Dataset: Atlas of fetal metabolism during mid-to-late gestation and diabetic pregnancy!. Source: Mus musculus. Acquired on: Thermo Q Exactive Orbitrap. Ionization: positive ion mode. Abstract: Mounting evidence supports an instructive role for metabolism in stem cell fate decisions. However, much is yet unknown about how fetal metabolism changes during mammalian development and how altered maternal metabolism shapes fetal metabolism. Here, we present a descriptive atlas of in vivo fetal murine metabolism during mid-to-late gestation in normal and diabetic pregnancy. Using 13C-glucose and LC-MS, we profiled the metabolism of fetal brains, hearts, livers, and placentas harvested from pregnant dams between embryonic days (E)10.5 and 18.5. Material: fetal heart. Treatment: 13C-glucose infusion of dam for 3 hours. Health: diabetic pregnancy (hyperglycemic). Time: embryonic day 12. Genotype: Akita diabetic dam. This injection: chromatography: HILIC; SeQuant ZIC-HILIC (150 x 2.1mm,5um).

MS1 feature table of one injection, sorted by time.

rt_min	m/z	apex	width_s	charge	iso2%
0.23	97.9916	6.1e3	30	-	-
0.23	596.2895	5.2e3	61	-	-
0.29	164.1361	5.4e3	47	-	-
0.29	230.1172	4.9e3	30	-	-
0.40	212.1322	3.1e4	20	-	-
0.40	294.1327	5.0e3	54	-	-
0.40	319.1659	4.5e3	37	-	-
0.45	212.0611	6.6e4	33	-	-
0.45	456.1543	6.3e3	64	-	-
0.45	190.9571	5.4e3	51	-	-
0.45	570.4558	4.6e3	24	-	-
0.45	130.0498	4.4e3	17	-	-
0.45	331.1858	4.2e3	17	-	-
0.51	213.0943	3.8e4	44	-	-
0.51	212.0735	2.0e4	70	-	-
0.51	268.1537	4.6e3	54	-	-
0.57	212.1264	6.0e4	47	-	-
0.57	154.9900	1.7e4	61	-	-
0.57	210.0719	5.1e3	47	-	-
0.57	190.1165	4.9e3	44	-	-
0.62	212.0139	3.6e4	48	-	-
0.62	224.0911	5.0e3	54	-	-
0.62	157.1334	4.5e3	20	-	-
0.62	241.2159	4.0e3	30	-	-
0.68	212.1055	5.0e4	44	-	-
0.68	212.0635	4.8e4	27	-	-
0.68	234.0888	9.7e3	27	-	-
0.68	234.1151	8.8e3	40	-	-
0.68	222.1121	5.5e3	24	-	-
0.68	128.0818	4.6e3	30	-	-
0.68	141.0507	4.2e3	31	-	-
0.68	185.1282	4.1e3	41	-	-
0.79	196.0165	7.3e3	57	-	-
0.79	445.6650	5.6e3	61	-	-
0.79	312.0247	4.9e3	30	-	-
0.85	211.1438	4.6e3	57	-	-
0.90	212.0686	8.8e3	44	-	-
0.90	212.1208	6.9e3	41	-	-
0.90	116.1071	5.0e3	27	-	-
0.90	162.1122	4.0e3	20	-	-
0.96	129.0658	5.8e3	27	-	-
0.96	452.3932	4.6e3	20	-	-
1.02	234.0891	9.6e3	17	-	-
1.02	111.0806	4.6e3	17	-	-
1.02	198.1487	4.3e3	14	-	-
1.07	212.1779	4.6e4	37	-	-
1.07	129.0909	5.6e3	51	-	-
1.07	340.6184	5.3e3	24	-	-
1.07	216.1955	5.3e3	41	-	-
1.07	356.0049	5.3e3	14	-	-
1.07	503.1222	5.1e3	21	-	-
1.07	213.0639	4.7e3	31	-	-
1.07	134.0810	4.7e3	17	-	-
1.13	461.1383	2.4e4	77	-	-
1.19	171.1065	6.5e3	48	-	-
1.40	359.7329	1.9e5	17	-	-
1.40	288.9383	1.9e5	12	-	-
1.40	126.0792	1.9e5	14	-	-
1.49	87.0628	2.0e5	11	-	-
1.49	87.1752	1.8e5	11	-	-
1.54	71.0846	1.9e5	31	-	-
1.82	216.1956	1.6e5	17	-	-
1.86	288.3421	1.9e5	14	-	-
1.86	197.1166	1.7e5	29	-	-
1.91	327.3364	1.7e5	39	-	-
1.91	207.1489	1.4e5	14	-	-
1.96	121.1011	1.5e5	17	-	-
2.01	204.1228	1.9e5	70	-	-
2.01	194.1172	1.7e5	61	-	-
2.01	100.0760	1.3e5	39	-	-
2.01	136.0214	8.1e4	96	-	-
2.05	192.1196	2.0e5	15	-	-
2.05	282.2089	1.4e5	21	-	-
2.05	441.1509	7.9e4	24	-	-
2.10	590.3595	2.0e5	59	-	-
2.10	383.3259	1.8e5	40	-	-
2.10	181.0623	1.1e5	21	-	-
2.15	168.1227	1.7e5	37	-	-
2.15	125.0710	7.5e4	225	-	-
2.15	343.3140	7.0e4	40	-	-
2.15	724.5264	6.4e4	25	-	-
2.20	162.1123	1.7e5	24	-	-
2.20	172.0966	1.3e5	59	-	-
2.20	257.1489	7.1e4	152	-	-
2.26	282.2476	1.8e5	30	-	-
2.26	206.1385	1.7e5	33	-	-
2.26	282.3140	1.6e5	19	-	-
2.26	282.2331	1.5e5	31	-	-
2.26	146.0721	1.2e5	53	-	-
2.26	509.2777	1.1e5	33	-	-
2.26	234.1333	1.0e5	59	-	-
2.26	210.1099	8.5e4	46	-	-
2.26	621.3093	5.1e4	12	-	-
2.26	101.0712	5.1e4	15	-	-
2.26	72.7029	4.1e4	28	-	-
2.31	280.2160	1.2e5	15	-	-
2.31	201.1306	8.0e4	18	-	-
2.36	283.3341	1.1e5	19	-	-
2.36	192.0686	1.0e5	52	-	-
2.36	218.1748	9.4e4	40	-	-
2.36	383.2167	6.2e4	331	-	-
2.41	282.4073	1.5e5	31	-	-
2.41	282.3088	1.5e5	28	-	-
2.41	132.1019	1.1e5	31	-	-
2.41	451.1633	5.4e4	25	-	-
2.41	83.0608	4.9e4	31	-	-
2.41	189.1132	4.9e4	204	-	-
2.46	240.1434	1.3e5	47	-	-
2.46	272.2945	1.2e5	50	-	-
2.46	142.0861	7.2e4	126	-	-
2.46	280.3894	5.3e4	25	-	-
2.46	332.3307	4.5e4	34	-	-
2.46	261.1205	4.2e4	153	-	-
2.51	212.1279	7.9e4	37	-	-
2.51	141.0769	3.4e4	15	-	-
2.56	146.9802	1.7e5	69	-	-
2.56	223.1172	1.3e5	46	-	-
2.56	404.3266	1.1e5	18	-	-
2.56	170.0923	6.8e4	37	-	-
2.56	212.0836	5.4e4	12	-	-
2.56	245.0994	4.4e4	25	-	-
2.56	609.3436	4.3e4	22	-	-
2.56	155.0813	3.8e4	34	-	-
2.56	327.0075	3.6e4	111	-	-
2.62	159.1127	9.4e4	56	-	-
2.62	161.0919	6.4e4	34	-	-
2.62	210.0792	5.4e4	43	-	-
2.62	190.0496	5.1e4	134	-	-
2.62	124.0524	4.6e4	25	-	-
2.62	207.1236	4.1e4	117	-	-
2.62	172.1523	3.9e4	153	-	-
2.62	248.1489	3.1e4	22	-	-
2.67	97.0400	1.1e5	22	-	-
2.67	282.3170	4.1e4	25	-	-
2.67	123.0508	3.4e4	15	-	-
2.67	167.0926	3.1e4	25	-	-
2.72	380.0863	1.2e5	53	-	-
2.72	284.3306	8.6e4	43	-	-
2.72	250.0931	8.0e4	34	-	-
2.72	166.1072	6.1e4	44	-	-
2.72	146.0269	5.0e4	31	-	-
2.72	256.0585	4.6e4	85	-	-
2.72	148.0966	3.6e4	28	-	-
2.72	197.0571	3.3e4	22	-	-
2.77	262.0237	1.5e5	44	-	-
2.77	176.1279	1.2e5	41	-	-
2.77	138.0548	6.5e4	53	-	-
2.77	188.0917	6.3e4	53	-	-
2.77	123.0401	5.2e4	25	-	-
2.77	210.1340	4.5e4	37	-	-
2.77	112.0759	3.1e4	31	-	-
2.82	124.0394	1.4e5	44	-	-
2.82	212.0608	7.8e4	44	-	-
2.82	189.1233	6.8e4	72	-	-
2.82	304.2993	6.7e4	50	-	-
2.82	252.1088	3.4e4	47	-	-
2.82	214.1072	2.2e4	37	-	-
2.82	672.3411	2.2e4	15	-	-
2.87	518.3385	3.5e4	22	-	-
2.87	203.1024	2.9e4	50	-	-
2.87	149.1364	1.8e4	19	-	-
2.93	170.0810	1.6e5	47	-	-
2.93	282.3270	1.6e5	15	-	-
2.93	174.1123	1.5e5	59	-	-
2.93	309.3256	1.1e5	50	1	-
2.93	168.0654	1.1e5	31	-	-
2.93	219.0181	1.1e5	44	-	-
2.93	219.1337	8.3e4	53	-	-
2.93	162.1487	5.1e4	28	-	-
2.93	176.0915	5.1e4	105	-	-
2.93	245.1491	4.4e4	98	-	-
2.93	221.0151	4.1e4	38	-	-
2.93	280.3110	4.0e4	22	-	-
2.93	378.0707	3.6e4	44	-	-
2.93	286.1028	3.5e4	34	-	-
2.93	831.5704	3.0e4	19	-	-
2.93	835.6017	2.7e4	25	-	-
2.93	236.0447	2.2e4	31	-	-
2.93	212.0328	2.1e4	66	-	-
2.93	145.0971	2.0e4	28	-	-
2.93	122.0237	2.0e4	19	-	-
2.98	140.0341	1.5e5	31	-	-
2.98	768.5665	2.9e4	19	-	-
2.98	260.1601	2.6e4	40	-	-
2.98	236.0915	2.2e4	44	-	-
2.98	163.0500	2.1e4	31	-	-
3.03	201.0948	8.3e4	57	-	-
3.03	282.4045	6.4e4	22	-	-
3.03	240.1015	5.5e4	44	-	-
3.03	282.3409	5.1e4	25	-	-
3.03	118.1228	3.8e4	31	-	-
3.03	451.1637	2.4e4	15	-	-
3.03	258.2698	2.3e4	22	-	-
3.03	130.0498	2.2e4	41	-	-
3.03	196.1178	2.1e4	44	-	-
3.03	560.5217	2.0e4	13	-	-
3.03	72.0442	2.0e4	22	-	-
3.03	274.1644	1.7e4	13	-	-
3.08	148.1330	1.7e5	37	-	-
3.08	168.1017	1.0e5	44	-	-
